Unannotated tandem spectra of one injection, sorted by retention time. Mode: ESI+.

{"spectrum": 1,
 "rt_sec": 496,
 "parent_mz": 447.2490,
 "mass": [108.099, 148.121, 181.056, 214.120, 223.094, 228.166, 265.089, 284.133, 316.056, 348.162, 356.256, 370.316, 419.486, 430.272],
 "ab": [86, 55, 82, 80, 63, 69, 88, 61, 55, 59, 57, 82, 71, 100]}

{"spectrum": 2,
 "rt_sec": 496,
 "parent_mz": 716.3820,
 "mass": [180.963, 212.061, 265.096, 313.221, 338.174, 419.208, 481.176, 605.635, 609.341, 644.450, 646.391, 647.431, 683.318, 716.373],
 "ab": [11, 10, 12, 16, 11, 9, 11, 13, 23, 15, 20, 20, 11, 100]}

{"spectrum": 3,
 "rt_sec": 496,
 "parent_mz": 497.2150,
 "mass": [110.036, 123.045, 177.104, 182.153, 194.173, 210.089, 211.090, 298.145, 309.132, 311.152, 312.157, 389.238, 398.189, 479.299],
 "ab": [18, 12, 8, 3, 4, 100, 9, 3, 7, 8, 3, 3, 5, 3]}

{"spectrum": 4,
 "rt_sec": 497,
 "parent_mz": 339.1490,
 "mass": [83.084, 98.982, 107.093, 118.085, 120.081, 131.081, 135.080, 210.100, 210.124, 211.154, 214.127, 253.197, 267.170, 299.150],
 "ab": [45, 72, 100, 53, 50, 63, 47, 47, 57, 67, 45, 60, 50, 60]}

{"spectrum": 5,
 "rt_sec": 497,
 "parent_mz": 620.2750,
 "mass": [69.034, 89.066, 149.026, 155.067, 155.076, 156.078, 207.067, 241.108, 267.010, 289.227, 297.054, 355.084, 453.151, 517.259],
 "ab": [23, 17, 19, 42, 100, 23, 14, 20, 12, 14, 7, 9, 7, 9]}

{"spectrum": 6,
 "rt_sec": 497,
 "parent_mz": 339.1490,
 "mass": [112.093, 119.999, 122.109, 131.086, 135.081, 154.133, 166.978, 171.080, 189.164, 193.160, 199.078, 212.070, 295.193, 299.124],
 "ab": [65, 60, 71, 77, 67, 67, 75, 69, 100, 98, 77, 58, 71, 67]}

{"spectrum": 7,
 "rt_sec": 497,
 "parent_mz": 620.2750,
 "mass": [69.033, 155.071, 156.082, 241.114, 315.250, 327.208, 356.100, 413.122, 414.131, 531.185, 531.899, 573.163, 586.320, 591.327],
 "ab": [11, 100, 10, 19, 15, 11, 12, 35, 15, 12, 9, 9, 9, 12]}

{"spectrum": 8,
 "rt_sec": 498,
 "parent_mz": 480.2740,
 "mass": [91.058, 103.056, 105.070, 105.076, 121.064, 133.087, 147.079, 165.094, 259.169, 334.212, 359.203, 434.280, 445.267, 463.271],
 "ab": [17, 15, 59, 36, 100, 47, 26, 32, 16, 16, 30, 18, 16, 29]}

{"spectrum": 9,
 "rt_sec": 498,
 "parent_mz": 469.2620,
 "mass": [77.042, 150.023, 207.059, 207.072, 219.137, 265.108, 268.833, 274.074, 297.044, 311.074, 315.193, 374.239, 378.281, 469.262],
 "ab": [18, 20, 22, 23, 25, 28, 40, 22, 21, 67, 26, 25, 26, 100]}

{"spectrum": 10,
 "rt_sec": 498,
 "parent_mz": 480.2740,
 "mass": [89.057, 105.065, 105.072, 107.055, 121.064, 121.070, 130.078, 133.084, 133.092, 165.090, 194.114, 357.824, 440.307, 480.281],
 "ab": [29, 25, 100, 22, 93, 77, 22, 46, 29, 33, 30, 24, 24, 30]}

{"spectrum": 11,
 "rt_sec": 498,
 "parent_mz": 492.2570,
 "mass": [123.084, 259.137, 273.147, 291.164, 296.196, 301.148, 319.155, 320.160, 324.195, 351.182, 352.184, 355.220, 413.179, 457.250],
 "ab": [11, 40, 18, 13, 11, 24, 68, 13, 10, 100, 13, 16, 14, 12]}

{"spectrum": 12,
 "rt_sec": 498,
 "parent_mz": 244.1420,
 "mass": [67.056, 93.070, 115.055, 115.060, 117.071, 144.083, 145.067, 155.081, 159.120, 160.114, 162.091, 162.099, 163.099, 230.114],
 "ab": [11, 14, 8, 20, 13, 55, 47, 29, 8, 17, 100, 34, 26, 13]}

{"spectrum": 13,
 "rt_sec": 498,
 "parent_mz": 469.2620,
 "mass": [109.100, 121.070, 147.128, 151.153, 189.058, 297.051, 304.140, 395.784, 426.318, 433.269, 433.289, 434.287, 451.290, 469.260],
 "ab": [62, 29, 29, 29, 29, 82, 37, 100, 30, 32, 30, 32, 67, 64]}

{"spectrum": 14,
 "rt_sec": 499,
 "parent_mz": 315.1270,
 "mass": [69.075, 107.047, 110.086, 135.081, 163.114, 183.114, 183.125, 193.133, 197.134, 204.089, 209.131, 259.172, 297.226, 309.026],
 "ab": [47, 33, 46, 56, 100, 53, 40, 37, 40, 41, 86, 41, 33, 41]}

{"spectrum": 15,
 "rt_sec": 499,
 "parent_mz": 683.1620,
 "mass": [155.122, 283.057, 291.249, 335.094, 418.128, 452.831, 513.274, 514.800, 522.100, 523.188, 567.181, 580.891, 625.346, 632.788],
 "ab": [33, 35, 32, 86, 32, 35, 41, 57, 52, 83, 33, 34, 100, 60]}

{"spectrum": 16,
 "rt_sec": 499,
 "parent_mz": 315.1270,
 "mass": [107.090, 149.061, 157.101, 200.129, 211.116, 216.183, 223.162, 229.127, 236.145, 253.076, 264.146, 278.103, 283.110, 309.016],
 "ab": [52, 38, 38, 100, 68, 43, 35, 49, 48, 38, 54, 47, 37, 38]}

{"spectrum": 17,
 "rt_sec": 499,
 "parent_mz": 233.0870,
 "mass": [130.074, 134.071, 134.080, 141.069, 145.105, 146.113, 151.130, 157.106, 159.082, 162.067, 162.077, 163.076, 173.098, 174.104],
 "ab": [20, 54, 51, 32, 49, 26, 25, 19, 100, 72, 28, 23, 80, 40]}

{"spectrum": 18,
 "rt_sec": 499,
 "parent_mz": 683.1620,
 "mass": [112.115, 121.066, 223.147, 226.190, 323.131, 355.134, 385.120, 468.737, 472.162, 482.094, 589.023, 597.132, 623.843, 661.340],
 "ab": [38, 53, 39, 45, 100, 47, 42, 41, 43, 38, 55, 88, 49, 45]}

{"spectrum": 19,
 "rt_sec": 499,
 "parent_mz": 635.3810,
 "mass": [221.142, 267.127, 356.174, 397.322, 400.236, 408.280, 413.131, 475.244, 553.181, 560.037, 563.378, 564.372, 599.302, 612.988],
 "ab": [22, 23, 27, 27, 33, 76, 32, 24, 31, 22, 100, 42, 33, 41]}

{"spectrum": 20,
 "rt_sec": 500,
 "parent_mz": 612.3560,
 "mass": [89.062, 105.071, 131.073, 133.085, 140.067, 165.092, 177.113, 191.105, 193.126, 225.135, 239.148, 269.157, 313.190, 553.280],
 "ab": [51, 38, 11, 70, 9, 23, 35, 11, 14, 15, 13, 100, 16, 9]}

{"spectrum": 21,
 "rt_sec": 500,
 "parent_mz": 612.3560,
 "mass": [89.060, 105.071, 105.077, 131.071, 133.089, 165.097, 177.113, 209.122, 225.132, 269.145, 269.159, 270.155, 313.176, 425.213],
 "ab": [53, 85, 30, 21, 100, 37, 36, 20, 32, 43, 67, 14, 39, 16]}

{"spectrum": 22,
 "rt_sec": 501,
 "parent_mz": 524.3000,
 "mass": [89.062, 105.069, 105.076, 121.066, 121.073, 133.087, 147.083, 165.093, 177.109, 209.118, 251.156, 269.154, 403.232, 403.249],
 "ab": [58, 73, 30, 85, 35, 100, 14, 30, 24, 26, 18, 15, 39, 19]}

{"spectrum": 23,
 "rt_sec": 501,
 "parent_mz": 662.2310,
 "mass": [207.064, 207.075, 215.091, 247.098, 265.110, 266.112, 341.089, 413.130, 421.155, 471.169, 472.174, 581.418, 627.204, 628.234],
 "ab": [10, 8, 24, 5, 100, 10, 6, 7, 6, 51, 12, 5, 21, 5]}

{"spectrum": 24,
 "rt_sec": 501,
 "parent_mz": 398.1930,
 "mass": [95.089, 100.111, 133.101, 159.121, 161.133, 173.134, 187.158, 210.117, 227.180, 265.195, 284.149, 291.217, 354.211, 357.207],
 "ab": [39, 57, 36, 42, 39, 68, 44, 80, 37, 35, 36, 52, 54, 100]}

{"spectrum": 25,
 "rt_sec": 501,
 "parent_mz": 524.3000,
 "mass": [89.061, 105.071, 121.066, 121.073, 133.085, 147.079, 165.093, 175.103, 177.121, 209.116, 223.119, 269.150, 359.211, 403.246],
 "ab": [60, 81, 61, 35, 100, 19, 46, 13, 13, 28, 27, 21, 13, 13]}

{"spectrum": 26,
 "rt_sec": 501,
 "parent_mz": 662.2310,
 "mass": [207.066, 215.092, 265.106, 277.075, 355.087, 413.126, 421.145, 471.164, 471.194, 472.181, 542.171, 569.159, 627.207, 628.211],
 "ab": [15, 28, 100, 6, 7, 15, 10, 55, 9, 11, 9, 10, 24, 23]}

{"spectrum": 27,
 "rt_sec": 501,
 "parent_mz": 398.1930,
 "mass": [155.104, 161.134, 187.151, 199.145, 227.183, 230.135, 237.167, 270.149, 275.183, 279.182, 326.213, 335.207, 355.197, 363.207],
 "ab": [77, 63, 55, 52, 59, 58, 100, 60, 48, 80, 72, 54, 57, 47]}

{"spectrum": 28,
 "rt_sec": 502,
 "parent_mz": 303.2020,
 "mass": [93.073, 95.088, 105.077, 107.087, 109.104, 119.086, 121.098, 121.107, 133.105, 147.124, 159.117, 161.133, 187.152, 201.163],
 "ab": [41, 48, 42, 100, 89, 80, 55, 74, 52, 41, 60, 54, 65, 67]}

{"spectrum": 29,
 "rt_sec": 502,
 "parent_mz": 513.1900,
 "mass": [89.062, 144.135, 226.066, 234.083, 265.162, 267.182, 289.173, 334.211, 355.194, 369.234, 403.140, 449.296, 472.191, 496.328],
 "ab": [32, 35, 55, 34, 31, 40, 28, 40, 85, 33, 38, 100, 41, 31]}

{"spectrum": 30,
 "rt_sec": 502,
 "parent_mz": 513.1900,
 "mass": [97.133, 105.073, 112.110, 183.071, 226.061, 226.073, 229.051, 305.106, 315.162, 336.094, 385.204, 396.135, 470.344, 473.140],
 "ab": [50, 45, 46, 55, 100, 45, 54, 66, 45, 68, 46, 54, 91, 86]}

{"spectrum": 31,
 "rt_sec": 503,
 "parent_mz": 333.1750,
 "mass": [146.104, 148.084, 152.116, 158.049, 160.105, 165.131, 177.078, 183.161, 187.124, 249.212, 252.091, 258.174, 292.187, 293.149],
 "ab": [37, 29, 28, 29, 31, 100, 41, 30, 42, 27, 59, 30, 62, 72]}

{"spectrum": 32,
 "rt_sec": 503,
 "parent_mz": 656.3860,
 "mass": [89.057, 89.063, 105.069, 131.081, 133.089, 165.091, 177.112, 225.127, 269.156, 270.162, 281.160, 511.268, 535.313, 639.377],
 "ab": [24, 36, 87, 17, 100, 14, 25, 22, 95, 30, 14, 15, 16, 65]}

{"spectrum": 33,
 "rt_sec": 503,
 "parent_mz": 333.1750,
 "mass": [79.053, 93.067, 121.064, 151.113, 174.919, 186.119, 221.152, 235.115, 243.048, 247.221, 257.162, 260.142, 292.195, 293.170],
 "ab": [76, 87, 58, 100, 53, 53, 67, 76, 56, 64, 84, 56, 78, 76]}

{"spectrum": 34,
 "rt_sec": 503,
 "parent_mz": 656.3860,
 "mass": [89.060, 105.072, 133.087, 165.094, 177.117, 221.140, 225.124, 265.167, 269.155, 270.170, 295.169, 305.193, 460.302, 639.368],
 "ab": [29, 45, 100, 15, 44, 20, 33, 14, 60, 12, 17, 16, 11, 18]}

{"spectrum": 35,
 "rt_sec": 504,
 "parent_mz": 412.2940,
 "mass": [72.082, 72.087, 91.052, 91.058, 149.023, 149.032, 189.061, 207.067, 297.044, 300.195, 320.253, 320.266, 321.262, 355.085],
 "ab": [36, 18, 22, 23, 47, 18, 47, 19, 82, 28, 100, 86, 18, 13]}

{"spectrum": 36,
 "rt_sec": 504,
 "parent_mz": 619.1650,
 "mass": [149.024, 150.028, 189.055, 189.066, 207.067, 208.069, 247.099, 247.110, 339.089, 355.080, 413.123, 561.138, 561.156, 562.149],
 "ab": [100, 6, 13, 4, 89, 7, 8, 4, 7, 14, 7, 13, 11, 11]}

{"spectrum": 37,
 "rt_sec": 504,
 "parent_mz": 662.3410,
 "mass": [207.066, 207.079, 215.092, 265.111, 266.118, 314.004, 413.120, 471.161, 471.172, 472.170, 626.457, 627.209, 627.234, 637.377],
 "ab": [17, 8, 16, 100, 10, 6, 9, 8, 18, 8, 7, 9, 9, 10]}

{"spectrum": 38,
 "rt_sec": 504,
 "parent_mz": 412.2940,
 "mass": [72.081, 91.053, 91.061, 149.024, 189.053, 207.063, 207.077, 297.040, 300.195, 320.254, 320.268, 321.259, 355.081, 371.166],
 "ab": [23, 17, 10, 72, 11, 16, 14, 100, 19, 38, 50, 13, 26, 11]}

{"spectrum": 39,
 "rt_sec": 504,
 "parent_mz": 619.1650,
 "mass": [149.024, 150.030, 171.045, 189.057, 207.065, 208.068, 247.097, 247.112, 339.089, 355.084, 395.122, 413.123, 453.154, 561.141],
 "ab": [100, 4, 8, 13, 88, 6, 8, 4, 4, 21, 3, 8, 5, 22]}

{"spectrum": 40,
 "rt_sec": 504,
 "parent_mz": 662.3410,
 "mass": [157.046, 207.067, 215.091, 229.053, 230.051, 247.105, 265.108, 265.122, 266.120, 277.076, 413.128, 471.164, 541.167, 627.207],
 "ab": [11, 50, 20, 17, 12, 11, 100, 37, 13, 26, 51, 59, 18, 15]}

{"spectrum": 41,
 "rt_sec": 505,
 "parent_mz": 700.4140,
 "mass": [89.061, 105.071, 131.075, 133.085, 175.098, 177.113, 225.122, 225.134, 269.158, 313.179, 353.221, 683.376, 683.397, 684.403],
 "ab": [25, 60, 19, 100, 17, 36, 20, 24, 68, 30, 11, 11, 39, 21]}

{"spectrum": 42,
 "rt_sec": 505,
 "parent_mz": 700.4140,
 "mass": [89.061, 105.071, 105.081, 131.072, 131.088, 133.088, 177.111, 251.152, 269.157, 313.191, 683.393, 683.424, 684.397, 684.423],
 "ab": [32, 47, 9, 19, 13, 100, 50, 13, 45, 9, 16, 17, 13, 8]}

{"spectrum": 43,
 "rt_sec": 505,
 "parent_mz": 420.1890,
 "mass": [110.982, 149.027, 278.117, 279.155, 279.163, 292.134, 293.128, 293.215, 336.173, 337.166, 338.172, 338.183, 379.188, 379.218],
 "ab": [7, 6, 10, 6, 13, 53, 6, 5, 6, 100, 19, 8, 6, 8]}

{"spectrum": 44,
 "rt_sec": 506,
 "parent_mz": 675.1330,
 "mass": [115.098, 245.041, 291.216, 393.062, 488.298, 502.651, 527.322, 557.707, 602.282, 617.127, 630.274, 643.324, 657.165, 675.126],
 "ab": [25, 27, 27, 30, 36, 79, 77, 26, 28, 28, 28, 31, 32, 100]}

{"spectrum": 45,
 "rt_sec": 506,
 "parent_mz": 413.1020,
 "mass": [79.060, 100.112, 132.098, 147.116, 149.026, 176.087, 189.056, 189.064, 211.149, 268.167, 297.042, 297.057, 298.045, 355.077],
 "ab": [15, 17, 11, 13, 42, 11, 49, 28, 23, 13, 100, 14, 18, 43]}

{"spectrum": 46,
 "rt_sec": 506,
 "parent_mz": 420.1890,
 "mass": [105.071, 122.059, 151.116, 167.112, 192.028, 229.056, 292.133, 337.167, 338.158, 338.173, 338.195, 351.215, 392.223, 403.262],
 "ab": [6, 6, 7, 7, 19, 6, 35, 100, 8, 11, 11, 9, 9, 11]}

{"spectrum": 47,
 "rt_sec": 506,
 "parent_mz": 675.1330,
 "mass": [216.132, 273.160, 274.168, 296.159, 355.139, 405.680, 426.269, 524.709, 548.388, 583.032, 613.365, 617.983, 638.314, 657.352],
 "ab": [65, 60, 53, 46, 46, 38, 100, 47, 47, 43, 56, 51, 46, 40]}

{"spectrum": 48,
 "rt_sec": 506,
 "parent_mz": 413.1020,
 "mass": [139.119, 149.021, 150.037, 189.049, 189.055, 189.068, 193.120, 207.065, 225.163, 236.125, 297.033, 297.048, 298.047, 355.080],
 "ab": [16, 70, 21, 14, 37, 22, 18, 17, 14, 15, 88, 100, 21, 42]}

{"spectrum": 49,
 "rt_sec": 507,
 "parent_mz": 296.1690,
 "mass": [194.098, 195.119, 211.114, 212.116, 223.112, 227.106, 237.127, 264.147, 264.175, 265.186, 269.186, 269.200, 279.176, 279.205],
 "ab": [6, 7, 8, 12, 4, 14, 8, 4, 100, 12, 6, 7, 7, 5]}

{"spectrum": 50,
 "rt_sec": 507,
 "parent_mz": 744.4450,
 "mass": [89.060, 105.070, 131.071, 133.087, 177.112, 221.134, 225.129, 265.168, 269.152, 313.180, 313.191, 353.209, 727.433, 728.422],
 "ab": [32, 33, 13, 100, 40, 8, 13, 19, 46, 10, 12, 8, 39, 25]}

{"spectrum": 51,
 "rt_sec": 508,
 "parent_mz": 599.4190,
 "mass": [59.047, 59.052, 99.079, 117.091, 118.094, 169.043, 175.134, 233.177, 251.190, 369.202, 394.239, 501.188, 502.403, 561.215],
 "ab": [6, 7, 7, 100, 7, 4, 40, 5, 4, 4, 4, 4, 6, 4]}

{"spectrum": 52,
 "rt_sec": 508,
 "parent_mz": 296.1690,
 "mass": [194.095, 197.098, 212.114, 223.109, 227.108, 235.117, 237.126, 250.136, 251.178, 264.176, 265.179, 269.191, 279.174, 279.200],
 "ab": [5, 5, 7, 4, 8, 4, 7, 5, 5, 100, 17, 7, 5, 6]}

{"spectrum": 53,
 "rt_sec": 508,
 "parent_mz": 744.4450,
 "mass": [89.061, 105.071, 133.088, 175.098, 177.113, 219.125, 221.142, 251.151, 267.181, 269.156, 313.185, 727.444, 728.429, 744.447],
 "ab": [22, 59, 100, 17, 42, 22, 31, 21, 17, 38, 26, 45, 20, 76]}

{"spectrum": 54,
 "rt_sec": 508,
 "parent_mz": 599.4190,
 "mass": [59.048, 102.098, 115.073, 117.091, 149.031, 173.124, 175.129, 175.143, 239.070, 265.109, 291.220, 293.217, 311.125, 335.234],
 "ab": [17, 4, 4, 100, 5, 4, 28, 7, 4, 5, 5, 6, 14, 8]}

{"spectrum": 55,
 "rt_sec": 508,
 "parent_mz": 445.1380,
 "mass": [115.969, 127.999, 139.920, 140.001, 156.046, 195.920, 241.112, 273.176, 276.260, 293.048, 305.129, 332.137, 338.034, 363.161],
 "ab": [79, 51, 52, 42, 48, 51, 41, 56, 75, 47, 44, 100, 45, 59]}

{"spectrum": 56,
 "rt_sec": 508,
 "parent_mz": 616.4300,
 "mass": [59.047, 99.083, 115.071, 115.077, 117.093, 117.100, 175.134, 233.179, 291.216, 329.096, 393.279, 407.305, 477.224, 599.435],
 "ab": [7, 6, 4, 4, 100, 20, 54, 19, 3, 4, 4, 4, 4, 6]}

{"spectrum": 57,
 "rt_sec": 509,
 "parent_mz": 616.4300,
 "mass": [59.049, 99.080, 115.078, 117.092, 118.097, 175.135, 176.135, 176.144, 233.176, 251.188, 291.218, 327.107, 329.105, 367.274],
 "ab": [9, 3, 5, 100, 7, 80, 3, 4, 22, 4, 9, 6, 9, 3]}

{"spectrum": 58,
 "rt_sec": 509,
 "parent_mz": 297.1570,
 "mass": [195.118, 201.094, 209.135, 211.113, 223.112, 227.109, 236.126, 237.129, 241.131, 250.138, 251.185, 269.191, 270.194, 279.177],
 "ab": [44, 29, 22, 19, 26, 75, 17, 44, 17, 38, 31, 100, 16, 34]}

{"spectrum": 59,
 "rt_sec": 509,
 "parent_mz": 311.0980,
 "mass": [142.937, 210.103, 223.076, 241.085, 242.093, 255.097, 255.108],
 "ab": [2, 2, 15, 100, 9, 8, 5]}

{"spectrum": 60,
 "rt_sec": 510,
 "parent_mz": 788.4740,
 "mass": [89.061, 105.068, 133.087, 177.112, 225.125, 269.152, 269.168, 270.163, 295.172, 313.179, 771.457, 772.453, 772.475, 788.481],
 "ab": [17, 9, 31, 16, 7, 20, 7, 7, 6, 10, 29, 10, 7, 100]}

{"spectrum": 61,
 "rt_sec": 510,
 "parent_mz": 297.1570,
 "mass": [183.122, 195.120, 201.091, 209.129, 209.142, 211.111, 213.094, 227.107, 237.124, 237.133, 241.128, 269.191, 270.198, 279.172],
 "ab": [19, 25, 17, 15, 13, 16, 25, 55, 14, 14, 20, 100, 17, 13]}

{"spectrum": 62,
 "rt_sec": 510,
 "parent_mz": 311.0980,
 "mass": [123.119, 137.084, 142.940, 145.114, 191.159, 223.075, 224.078, 227.116, 241.087, 242.094, 255.099, 256.109],
 "ab": [2, 3, 3, 2, 2, 12, 2, 2, 100, 12, 13, 2]}

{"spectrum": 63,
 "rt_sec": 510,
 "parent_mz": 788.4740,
 "mass": [89.059, 105.071, 133.085, 133.093, 175.093, 177.113, 221.144, 265.163, 267.141, 269.152, 353.218, 771.457, 772.452, 772.483],
 "ab": [33, 45, 71, 27, 23, 71, 30, 21, 22, 83, 31, 100, 41, 33]}

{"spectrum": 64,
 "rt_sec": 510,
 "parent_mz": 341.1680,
 "mass": [119.085, 133.102, 147.085, 147.119, 148.122, 157.096, 157.106, 175.113, 176.117, 203.107, 204.114, 231.103, 231.146, 263.125],
 "ab": [10, 4, 3, 22, 3, 5, 4, 56, 7, 100, 10, 5, 4, 5]}

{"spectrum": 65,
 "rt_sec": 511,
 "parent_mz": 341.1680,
 "mass": [119.086, 129.072, 147.117, 157.104, 159.119, 175.112, 176.115, 177.100, 185.097, 203.108, 204.116, 231.101, 235.130, 249.152],
 "ab": [3, 3, 24, 13, 3, 43, 5, 3, 4, 100, 10, 5, 3, 4]}

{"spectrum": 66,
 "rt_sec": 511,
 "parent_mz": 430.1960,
 "mass": [105.038, 133.105, 138.912, 138.920, 164.069, 164.922, 171.061, 227.117, 261.122, 307.116, 337.194, 349.696, 395.258, 430.195],
 "ab": [5, 4, 11, 15, 6, 4, 4, 5, 4, 20, 8, 6, 5, 100]}

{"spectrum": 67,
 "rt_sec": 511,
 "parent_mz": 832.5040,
 "mass": [89.063, 105.071, 133.088, 177.114, 221.141, 267.188, 269.158, 309.195, 313.179, 397.244, 710.859, 815.478, 816.489, 832.506],
 "ab": [6, 3, 25, 10, 5, 3, 7, 3, 5, 4, 5, 22, 15, 100]}

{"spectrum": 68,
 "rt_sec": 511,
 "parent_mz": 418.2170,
 "mass": [147.118, 175.113, 203.108, 204.111, 231.102, 235.132, 236.138, 249.151, 263.130, 277.146, 278.149, 281.174, 281.187, 309.170],
 "ab": [11, 29, 100, 13, 12, 26, 7, 24, 82, 61, 8, 9, 6, 7]}

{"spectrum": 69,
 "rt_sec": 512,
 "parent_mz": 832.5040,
 "mass": [89.060, 105.070, 133.085, 175.096, 177.114, 221.135, 255.162, 269.154, 299.198, 353.237, 689.941, 815.489, 816.490, 832.508],
 "ab": [5, 9, 15, 4, 11, 6, 4, 12, 4, 5, 4, 20, 18, 100]}

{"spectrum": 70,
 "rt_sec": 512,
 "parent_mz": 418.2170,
 "mass": [105.071, 147.120, 175.112, 203.106, 231.100, 235.135, 249.157, 250.153, 263.130, 264.131, 277.145, 278.152, 281.181, 309.175],
 "ab": [8, 10, 19, 100, 27, 52, 12, 10, 85, 7, 94, 11, 8, 13]}

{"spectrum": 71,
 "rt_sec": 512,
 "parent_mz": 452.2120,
 "mass": [193.153, 199.099, 259.175, 268.077, 278.140, 287.176, 293.163, 313.140, 366.154, 395.120, 409.316, 411.186, 411.224, 412.207],
 "ab": [40, 93, 48, 100, 40, 42, 41, 40, 59, 50, 40, 50, 65, 51]}

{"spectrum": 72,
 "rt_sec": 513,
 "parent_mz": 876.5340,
 "mass": [89.061, 133.088, 175.095, 177.110, 177.117, 225.132, 269.156, 353.221, 859.505, 859.548, 860.487, 860.511, 860.544, 876.537],
 "ab": [3, 13, 4, 2, 3, 2, 10, 2, 15, 2, 4, 6, 3, 100]}

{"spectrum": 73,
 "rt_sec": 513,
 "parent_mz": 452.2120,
 "mass": [91.059, 131.896, 156.105, 222.135, 229.203, 253.174, 265.107, 315.159, 318.078, 327.007, 368.977, 423.214, 434.193, 439.353],
 "ab": [35, 38, 31, 30, 30, 56, 32, 47, 40, 100, 32, 29, 47, 29]}

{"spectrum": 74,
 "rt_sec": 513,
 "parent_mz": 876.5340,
 "mass": [87.046, 105.070, 133.087, 177.113, 221.157, 265.169, 269.153, 309.200, 313.181, 353.216, 859.485, 859.526, 860.511, 876.539],
 "ab": [7, 8, 19, 6, 4, 7, 17, 5, 8, 5, 12, 19, 15, 100]}

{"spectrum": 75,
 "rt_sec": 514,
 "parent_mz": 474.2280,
 "mass": [155.070, 239.142, 254.079, 259.116, 288.700, 324.240, 351.186, 362.816, 377.991, 378.226, 386.141, 393.135, 417.164, 439.267],
 "ab": [100, 57, 59, 63, 84, 48, 60, 60, 46, 54, 46, 52, 57, 54]}

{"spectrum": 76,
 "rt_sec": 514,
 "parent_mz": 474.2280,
 "mass": [183.124, 194.177, 215.120, 286.180, 305.226, 306.136, 327.202, 331.185, 342.770, 352.937, 381.280, 393.122, 436.234, 458.371],
 "ab": [61, 63, 68, 63, 69, 64, 69, 51, 53, 51, 61, 78, 92, 100]}

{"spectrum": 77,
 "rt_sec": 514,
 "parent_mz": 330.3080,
 "mass": [70.066, 88.078, 102.093, 106.087, 211.184, 286.314, 312.328, 313.330],
 "ab": [3, 27, 13, 36, 13, 12, 100, 15]}

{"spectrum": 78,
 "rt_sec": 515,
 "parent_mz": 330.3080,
 "mass": [70.065, 88.077, 102.093, 106.087, 286.312, 312.327, 313.332],
 "ab": [6, 27, 11, 27, 8, 100, 19]}

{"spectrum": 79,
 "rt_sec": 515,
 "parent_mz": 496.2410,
 "mass": [496.263],
 "ab": [100]}

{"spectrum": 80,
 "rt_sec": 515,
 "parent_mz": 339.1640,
 "mass": [119.089, 143.010, 149.072, 159.009, 165.061, 178.132, 203.109, 211.039, 243.097, 275.022, 279.022, 279.198, 294.288, 325.910],
 "ab": [51, 42, 59, 47, 93, 68, 44, 66, 44, 75, 51, 100, 51, 71]}

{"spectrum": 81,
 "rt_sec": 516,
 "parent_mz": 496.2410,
 "mass": [496.263, 496.347],
 "ab": [100, 1]}

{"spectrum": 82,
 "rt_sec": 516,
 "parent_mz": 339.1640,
 "mass": [94.039, 119.084, 157.107, 173.096, 181.087, 190.164, 195.123, 207.141, 220.122, 224.129, 234.040, 235.141, 299.161, 322.316],
 "ab": [59, 59, 59, 61, 80, 98, 66, 73, 68, 73, 93, 95, 100, 66]}

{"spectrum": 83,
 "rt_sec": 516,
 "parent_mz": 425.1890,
 "mass": [105.069, 110.032, 110.038, 121.065, 123.041, 138.065, 138.072, 210.088, 211.090, 211.100, 237.102, 343.132, 344.130, 344.141],
 "ab": [5, 10, 8, 4, 13, 14, 6, 62, 7, 7, 3, 100, 5, 11]}

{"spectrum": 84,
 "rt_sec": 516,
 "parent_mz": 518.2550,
 "mass": [396.120],
 "ab": [100]}

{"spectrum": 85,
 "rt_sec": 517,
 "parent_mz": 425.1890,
 "mass": [105.070, 110.034, 123.041, 123.049, 138.062, 138.072, 139.074, 210.088, 211.102, 237.107, 239.135, 343.133, 344.128, 344.141],
 "ab": [7, 24, 11, 5, 13, 6, 3, 43, 7, 7, 4, 100, 3, 10]}

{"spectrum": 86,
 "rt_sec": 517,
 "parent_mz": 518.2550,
 "mass": [518.277],
 "ab": [100]}

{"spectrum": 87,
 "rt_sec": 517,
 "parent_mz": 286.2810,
 "mass": [87.043, 105.073, 107.094, 173.121, 187.138, 215.086, 224.153, 228.181, 239.076, 244.213, 256.219, 268.302, 269.303, 270.175],
 "ab": [23, 43, 62, 23, 34, 26, 30, 26, 23, 26, 26, 100, 58, 23]}

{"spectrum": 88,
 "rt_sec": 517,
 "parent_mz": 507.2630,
 "mass": [103.055, 105.070, 108.052, 121.066, 121.074, 131.085, 133.096, 147.084, 166.086, 177.120, 210.114, 226.120, 397.205, 451.995],
 "ab": [23, 100, 14, 28, 27, 21, 24, 15, 25, 20, 15, 30, 15, 14]}

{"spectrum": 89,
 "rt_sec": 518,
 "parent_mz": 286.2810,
 "mass": [114.947, 159.112, 160.117, 165.020, 183.115, 191.088, 199.154, 205.110, 214.149, 227.190, 246.194, 268.301, 269.311, 270.230],
 "ab": [23, 36, 22, 25, 59, 36, 34, 23, 25, 22, 22, 100, 60, 30]}

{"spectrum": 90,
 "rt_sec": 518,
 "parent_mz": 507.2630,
 "mass": [89.058, 105.072, 113.064, 121.068, 131.084, 133.087, 166.100, 177.117, 204.109, 226.120, 248.165, 426.220, 427.233, 507.267],
 "ab": [10, 100, 12, 10, 15, 34, 10, 22, 19, 16, 14, 9, 10, 9]}

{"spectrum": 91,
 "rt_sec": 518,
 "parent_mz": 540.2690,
 "mass": [540.291],
 "ab": [100]}

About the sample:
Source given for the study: cover crops
Preparation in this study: Root exudates analyzed by UPLC coupled to Xevo G2-XS Q-TOF mass spectrometer in fast DDA mode.
Material: root exudate
Study: CoverCrop RootExudates LCMS/MS DDA
